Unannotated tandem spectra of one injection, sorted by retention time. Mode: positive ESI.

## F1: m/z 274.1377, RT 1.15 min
242.020  100 / 256.037  42 / 144.096  41 / 254.321  24 / 254.992  21 / 252.803  13 / 255.184  11 / 189.080  9 / 250.719  8 / 243.084  8 /
219.865  7 / 232.838  7 / 197.022  6 / 161.166  6 / 228.951  6 / 107.072  6 / 234.022  5 / 257.082  5 / 230.146  5 / 227.115  5 /
192.960  4 / 228.115  4 / 257.902  4 / 134.084  4 / 237.154  4

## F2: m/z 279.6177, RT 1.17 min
180.027  100 / 208.050  42 / 153.093  18 / 177.075  13 / 252.039  12 / 187.066  12 / 218.979  10 / 179.045  10 / 262.092  10 / 148.044  9 /
236.922  9 / 188.089  8 / 149.114  8 / 182.031  7 / 202.072  7 / 176.164  6 / 220.053  6 / 220.866  6 / 123.100  6 / 204.987  6 /
119.134  5 / 263.278  5 / 192.089  5 / 120.021  5 / 263.064  5 / 259.858  4 / 232.095  4 / 200.937  4 / 248.012  4 / 131.022  4 /
261.041  4 / 206.084  4 / 177.989  4 / 252.963  4 / 190.038  4 / 230.143  4

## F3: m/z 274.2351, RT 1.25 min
242.035  100 / 255.184  44 / 256.086  35 / 252.273  25 / 144.052  24 / 128.147  17 / 173.116  16 / 201.084  15 / 250.787  14 / 257.936  12 /
186.959  11 / 213.022  11 / 250.981  10 / 189.803  10 / 161.115  10 / 251.892  7 / 252.803  6 / 188.210  6 / 166.116  6 / 228.990  6 /
231.990  5 / 185.053  5 / 264.866  5 / 210.960  5 / 254.022  4 / 191.114  4 / 133.989  4 / 222.022  4 / 159.897  4 / 233.927  4 /
121.083  3

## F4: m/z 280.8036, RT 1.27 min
180.079  100 / 208.083  19 / 182.014  16 / 247.238  15 / 153.010  14 / 181.056  11 / 148.102  10 / 218.965  9 / 263.163  7 / 205.046  7 /
149.155  7 / 192.091  7 / 236.981  6 / 203.051  6 / 261.086  5 / 139.040  5 / 234.053  5 / 161.059  5 / 264.181  5 / 265.261  5 /
165.113  5 / 135.068  4 / 261.855  4 / 230.080  4 / 252.112  4 / 177.150  4 / 250.026  3 / 108.928  3 / 148.961  3 / 209.060  3 /
217.107  3

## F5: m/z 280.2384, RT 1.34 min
180.053  100 / 181.020  12 / 208.073  10 / 153.040  9 / 182.003  8 / 219.030  7 / 237.036  6 / 263.079  6 / 245.284  5 / 149.030  5 /
205.132  5 / 120.117  5 / 160.147  4 / 147.992  4 / 261.217  4 / 207.046  4 / 234.948  4 / 230.043  4 / 263.843  4 / 234.038  3 /
176.029  3 / 231.103  3 / 134.022  3

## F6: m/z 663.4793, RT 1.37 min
607.298  100 / 551.260  57 / 608.293  57 / 552.330  27 / 495.190  26 / 643.653  11 / 643.289  11 / 631.561  7 / 652.859  7 / 621.111  6 /
627.956  6 / 334.105  6 / 645.204  6 / 470.085  5 / 632.578  5 / 503.020  5 / 597.740  5 / 652.366  5 / 642.928  5 / 589.167  4 /
573.959  4 / 496.290  4 / 535.308  4 / 639.337  4 / 646.077  4 / 654.991  4 / 300.022  4 / 563.297  4 / 522.585  4 / 639.494  4 /
431.421  4 / 541.326  4 / 512.081  4 / 544.367  4 / 336.145  4 / 278.866  4

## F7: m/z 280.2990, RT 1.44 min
180.048  100 / 208.073  20 / 181.070  14 / 263.224  14 / 182.069  12 / 261.224  11 / 219.097  10 / 248.076  8 / 204.997  8 / 153.037  8 /
234.992  6 / 225.046  6 / 245.208  6 / 120.085  6 / 235.868  6 / 211.084  5 / 188.078  5 / 150.099  5 / 236.937  5 / 147.977  5 /
187.084  4 / 237.912  4 / 265.147  4 / 190.146  4 / 149.116  3 / 201.011  3 / 161.053  3 / 264.069  3 / 142.116  3 / 262.265  3

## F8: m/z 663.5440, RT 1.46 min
607.281  100 / 552.259  41 / 551.240  39 / 608.202  33 / 495.193  18 / 608.429  14 / 607.430  13 / 647.367  12 / 553.214  9 / 644.554  9 /
616.920  8 / 617.694  7 / 604.198  6 / 661.561  6 / 647.082  6 / 618.517  6 / 655.320  5 / 585.178  5 / 603.999  5 / 609.126  5 /
452.959  5 / 654.679  5 / 555.242  5 / 496.304  5 / 638.678  5 / 618.269  4 / 616.264  4 / 599.054  4 / 609.654  4 / 378.866  4 /
636.034  4 / 543.616  4 / 521.326  3 / 619.210  3 / 536.866  3 / 616.716  3

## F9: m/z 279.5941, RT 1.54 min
180.040  100 / 181.990  15 / 153.034  13 / 253.004  10 / 236.937  10 / 220.061  9 / 233.139  9 / 225.866  8 / 204.905  8 / 251.973  8 /
181.002  7 / 260.872  7 / 260.180  7 / 252.219  7 / 263.129  6 / 120.019  6 / 192.022  6 / 185.937  5 / 177.065  5 / 165.023  5 /
229.961  5 / 259.830  5 / 123.018  5 / 200.975  5 / 148.018  4 / 129.022  4 / 117.147  4 / 147.178  4 / 219.115  4 / 239.803  4 /
224.115  4 / 195.147  3 / 249.058  3 / 257.900  3

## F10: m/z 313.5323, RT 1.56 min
253.928  100 / 296.202  92 / 239.273  91 / 109.102  70 / 257.047  57 / 213.198  54 / 295.364  45 / 225.170  44 / 102.989  38 / 137.067  34 /
239.027  31 / 119.154  31 / 269.178  31 / 155.110  30 / 267.143  30 / 277.171  30 / 172.190  29 / 301.995  27 / 217.053  27 / 241.265  25 /
227.084  25 / 221.152  25 / 229.130  23 / 290.749  22 / 269.741  21 / 294.990  20 / 291.928  20 / 268.147  20 / 172.928  20 / 280.115  19 /
243.053  18 / 271.084  17 / 298.054  16 / 123.143  16 / 180.928  16 / 220.959  16

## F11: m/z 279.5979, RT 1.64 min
180.048  100 / 182.050  17 / 263.276  14 / 153.054  11 / 261.194  9 / 207.023  8 / 259.754  8 / 231.116  7 / 137.053  6 / 120.021  6 /
145.178  6 / 276.303  6 / 181.074  6 / 233.962  5 / 252.041  5 / 113.099  5 / 245.037  5 / 179.093  5 / 237.954  5 / 262.040  5 /
277.993  4 / 235.927  4 / 117.116  4 / 147.867  4 / 250.907  4 / 218.994  4 / 237.243  4 / 260.808  4 / 216.986  3 / 215.022  3 /
161.959  3 / 185.209  3

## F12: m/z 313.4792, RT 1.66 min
297.113  100 / 295.046  89 / 257.151  88 / 267.306  78 / 103.065  61 / 268.169  47 / 143.053  47 / 205.070  44 / 245.177  40 / 295.956  38 /
237.015  36 / 311.772  29 / 293.314  28 / 286.866  28 / 185.029  27 / 137.178  26 / 257.866  26 / 199.053  26 / 285.053  25 / 301.741  25 /
269.022  24 / 254.022  24 / 175.897  23 / 221.115  23 / 187.131  22 / 229.210  22 / 142.146  21 / 235.209  21 / 294.124  21 / 278.334  20 /
161.036  19 / 284.234  18 / 125.022  17 / 219.178  17 / 298.900  17 / 122.989  16

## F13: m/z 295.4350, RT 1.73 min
278.052  100 / 264.012  80 / 239.150  63 / 279.208  50 / 280.942  44 / 277.153  43 / 253.244  43 / 276.957  33 / 218.053  28 / 251.053  25 /
278.216  23 / 217.080  22 / 159.991  21 / 220.866  21 / 241.929  19 / 219.990  17 / 192.147  13 / 270.147  12 / 197.963  12 / 260.084  11 /
169.178  11 / 166.185  9 / 254.303  9 / 281.341  8 / 267.220  8 / 211.803  7 / 198.897  7 / 177.084  7 / 254.834  7 / 272.319  6 /
246.116  5 / 262.116  5 / 165.084  5 / 224.989  5 / 270.802  5 / 179.052  4

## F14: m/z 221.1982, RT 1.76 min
111.018  100 / 203.831  58 / 136.916  46 / 200.838  45 / 173.929  44 / 218.116  42 / 185.194  41 / 122.142  41 / 180.994  36 / 109.146  29 /
178.959  28 / 194.022  26 / 192.115  21 / 155.022  21 / 163.052  21 / 193.116  18 / 205.114  16 / 119.080  12 / 149.115  11 / 203.146  10 /
181.158  5 / 177.018  5

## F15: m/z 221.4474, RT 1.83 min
181.035  100 / 145.053  61 / 203.102  46 / 203.913  30 / 178.177  26 / 204.865  25 / 142.990  25 / 161.022  18 / 205.153  18 / 201.896  17 /
177.108  15 / 149.177  8 / 163.175  8 / 111.947  7 / 175.021  7

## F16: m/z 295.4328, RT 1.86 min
264.048  100 / 278.018  65 / 277.189  58 / 239.175  40 / 246.044  23 / 223.013  22 / 225.959  20 / 233.022  18 / 194.931  17 / 204.116  14 /
179.233  13 / 270.835  12 / 211.097  11 / 236.928  11 / 233.835  11 / 281.178  11 / 225.026  10 / 150.991  10 / 165.084  10 / 289.897  9 /
258.147  8 / 247.057  8 / 279.204  8 / 183.146  8 / 185.897  8 / 273.865  7 / 183.990  7 / 161.147  7 / 253.022  6 / 280.178  6 /
203.115  6 / 247.991  6 / 248.866  5 / 216.115  5 / 258.991  5 / 250.147  5

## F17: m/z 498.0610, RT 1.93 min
336.137  100 / 335.137  93 / 337.083  75 / 470.135  56 / 334.103  38 / 451.799  38 / 450.793  36 / 460.995  31 / 471.087  29 / 471.824  29 /
434.924  27 / 436.985  26 / 452.335  26 / 394.209  25 / 488.993  25 / 447.334  24 / 486.372  24 / 470.402  23 / 472.100  21 / 469.837  20 /
340.085  20 / 334.367  20 / 486.179  19 / 468.714  19 / 364.772  18 / 489.927  18 / 372.991  18 / 197.991  18 / 350.335  17 / 316.025  16 /
436.053  16 / 456.181  16 / 376.991  15 / 382.209  15 / 440.086  15 / 379.836  15

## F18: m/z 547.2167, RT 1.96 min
491.166  100 / 475.179  97 / 489.012  93 / 520.535  92 / 518.237  91 / 527.493  81 / 527.986  75 / 528.948  67 / 520.125  65 / 523.997  62 /
516.617  62 / 473.214  58 / 538.368  55 / 544.369  55 / 521.075  48 / 503.348  47 / 519.164  46 / 516.870  45 / 530.119  40 / 528.204  39 /
335.053  38 / 413.085  38 / 484.979  38 / 492.257  38 / 418.895  38 / 496.173  38 / 504.536  37 / 528.514  36 / 514.049  33 / 472.320  33 /
523.272  32 / 360.087  32 / 502.960  31 / 419.180  31 / 350.117  31 / 526.817  30

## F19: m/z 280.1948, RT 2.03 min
180.066  100 / 263.156  22 / 153.078  15 / 182.012  15 / 252.091  12 / 234.988  9 / 248.043  8 / 261.234  5 / 176.069  5 / 154.039  5 /
236.939  5 / 188.084  5 / 207.959  5 / 243.087  5 / 138.107  4 / 219.018  4 / 164.991  4 / 177.073  4 / 205.147  4 / 183.897  3 /
148.095  3

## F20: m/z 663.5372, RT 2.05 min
607.311  100 / 551.294  62 / 608.361  36 / 552.289  36 / 495.266  16 / 616.983  10 / 645.006  10 / 659.335  9 / 655.241  6 / 640.211  6 /
657.773  6 / 647.427  6 / 334.040  6 / 635.683  5 / 609.599  5 / 646.214  5 / 472.053  5 / 541.178  5 / 496.309  5 / 570.272  5 /
590.837  5 / 649.897  5 / 616.304  4 / 600.239  4 / 478.941  4 / 372.053  4 / 599.025  4 / 455.022  4 / 592.865  4 / 654.272  4 /
550.209  4 / 556.617  4 / 602.084  4 / 615.375  3 / 497.055  3 / 643.709  3

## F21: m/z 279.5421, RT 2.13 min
180.042  100 / 187.084  26 / 179.054  24 / 205.020  17 / 181.950  17 / 153.012  17 / 243.045  17 / 148.936  15 / 219.055  13 / 251.991  13 /
151.187  13 / 149.197  12 / 207.928  11 / 201.934  10 / 164.057  10 / 249.031  10 / 236.954  9 / 147.996  9 / 158.965  9 / 159.137  8 /
234.023  8 / 200.975  8 / 234.932  7 / 137.051  7 / 163.110  7 / 177.044  7 / 260.834  6 / 220.927  6 / 255.088  6 / 245.161  6 /
222.990  6 / 229.241  6 / 208.959  5 / 205.168  5 / 189.991  5 / 258.865  5

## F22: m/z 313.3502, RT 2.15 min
295.203  100 / 227.082  77 / 267.228  71 / 177.178  60 / 262.178  51 / 175.110  49 / 198.993  45 / 252.241  44 / 253.991  44 / 292.148  41 /
137.135  39 / 243.022  37 / 170.991  34 / 231.055  33 / 271.089  30 / 295.959  29 / 294.047  24 / 228.209  22 / 297.104  22 / 146.959  21 /
280.190  20 / 159.991  20 / 258.209  20 / 289.991  19 / 287.946  19 / 284.928  18 / 278.239  17 / 210.011  17 / 125.084  17 / 240.928  16 /
239.116  15 / 241.161  14 / 116.085  13 / 204.147  13 / 247.959  13 / 292.772  13

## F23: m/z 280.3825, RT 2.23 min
180.036  100 / 179.152  20 / 202.174  18 / 218.914  17 / 204.956  17 / 163.106  16 / 263.223  16 / 220.077  16 / 208.074  15 / 153.053  14 /
181.033  14 / 186.998  12 / 148.011  12 / 161.052  11 / 248.040  11 / 192.056  10 / 177.043  10 / 186.128  10 / 262.013  10 / 182.091  9 /
191.038  9 / 234.931  9 / 233.265  8 / 109.125  8 / 221.130  8 / 203.076  7 / 261.127  7 / 123.009  7 / 120.160  7 / 218.090  6 /
160.084  6 / 204.016  6 / 159.027  6 / 232.078  6 / 264.031  6 / 168.053  6

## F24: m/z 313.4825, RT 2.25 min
295.270  100 / 267.099  91 / 257.248  82 / 196.803  54 / 123.115  54 / 269.087  52 / 289.964  47 / 285.272  47 / 227.137  45 / 172.178  44 /
151.151  43 / 261.022  38 / 228.107  37 / 226.084  36 / 266.816  35 / 181.960  33 / 190.992  33 / 103.021  33 / 196.241  33 / 165.040  32 /
213.104  32 / 189.115  31 / 145.116  31 / 254.006  30 / 133.147  29 / 291.900  28 / 111.089  28 / 173.178  27 / 183.096  27 / 177.147  26 /
119.147  26 / 268.116  24 / 293.897  24 / 197.002  23 / 277.115  22 / 294.994  21

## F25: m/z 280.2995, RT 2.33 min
180.067  100 / 181.123  16 / 153.021  15 / 179.034  11 / 261.182  10 / 202.008  10 / 159.150  10 / 205.082  9 / 161.146  9 / 187.113  8 /
221.026  8 / 141.014  7 / 148.070  7 / 119.994  6 / 263.230  6 / 182.118  6 / 203.982  6 / 252.018  6 / 166.022  6 / 203.065  6 /
178.043  6 / 145.086  6 / 192.120  6 / 258.212  5 / 162.100  5 / 168.084  5 / 245.237  5 / 191.056  5 / 243.069  4 / 164.077  4 /
176.988  4 / 252.889  4 / 106.053  4 / 249.082  4 / 236.885  4 / 165.033  4

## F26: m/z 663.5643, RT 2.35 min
607.226  100 / 551.270  48 / 608.275  39 / 552.239  26 / 607.476  18 / 495.238  13 / 616.777  8 / 617.894  8 / 334.221  7 / 553.244  6 /
602.778  6 / 640.428  5 / 340.971  5 / 591.923  5 / 614.463  5 / 609.369  5 / 592.144  4 / 632.226  4 / 646.942  4 / 605.020  4 /
604.026  4 / 496.096  4 / 647.178  4 / 497.178  4 / 254.084  4 / 531.898  4 / 639.833  4 / 648.273  4 / 599.825  4 / 646.241  3 /
655.647  3 / 506.241  3 / 535.100  3 / 461.741  3 / 331.178  3 / 622.866  3

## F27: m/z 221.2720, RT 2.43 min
203.930  100 / 203.060  59 / 177.008  48 / 110.996  47 / 192.990  45 / 200.053  35 / 178.990  33 / 190.983  29 / 181.053  28 / 137.022  23 /
109.083  16 / 178.056  13 / 202.026  11

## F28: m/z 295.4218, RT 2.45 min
276.190  100 / 278.099  96 / 239.113  75 / 238.148  63 / 277.161  58 / 264.113  50 / 186.178  41 / 169.162  41 / 225.010  40 / 279.102  40 /
171.087  35 / 221.998  34 / 281.054  34 / 193.241  33 / 276.983  32 / 273.298  30 / 221.209  30 / 234.960  30 / 219.022  29 / 261.210  26 /
273.772  24 / 263.147  24 / 276.730  23 / 237.147  22 / 246.084  21 / 121.061  20 / 253.115  20 / 280.125  18 / 189.084  17 / 279.283  17 /
218.083  17 / 211.246  17 / 152.115  16 / 111.053  15 / 254.881  15 / 224.146  15

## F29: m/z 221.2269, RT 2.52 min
111.082  100 / 203.903  86 / 158.022  80 / 203.053  75 / 153.178  72 / 185.897  63 / 192.959  53 / 205.053  39 / 177.043  33 / 122.053  28 /
178.113  26 / 201.833  19 / 205.896  14 / 191.050  8 / 149.012  3

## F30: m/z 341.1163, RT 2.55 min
322.197  100 / 265.134  53 / 328.397  39 / 304.277  39 / 313.993  38 / 299.910  37 / 322.983  36 / 236.209  34 / 247.059  34 / 281.022  32 /
321.377  32 / 301.791  31 / 323.397  30 / 325.203  29 / 321.123  29 / 324.291  27 / 317.911  26 / 314.960  26 / 117.053  25 / 327.085  24 /
218.990  21 / 214.084  20 / 322.315  18 / 221.038  17 / 312.147  16 / 160.959  15 / 108.991  15 / 279.084  14 / 295.058  13 / 339.152  13 /
236.959  12

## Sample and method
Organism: Fungi
Acquired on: amaZon X
Preparation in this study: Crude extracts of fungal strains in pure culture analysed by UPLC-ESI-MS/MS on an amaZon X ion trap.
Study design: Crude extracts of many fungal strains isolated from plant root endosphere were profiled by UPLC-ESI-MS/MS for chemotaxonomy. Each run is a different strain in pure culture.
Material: crude extract of pure fungal culture
Method: UPLC-ESI-MS/MS, amaZon X
Setting: root endosphere isolate
Title: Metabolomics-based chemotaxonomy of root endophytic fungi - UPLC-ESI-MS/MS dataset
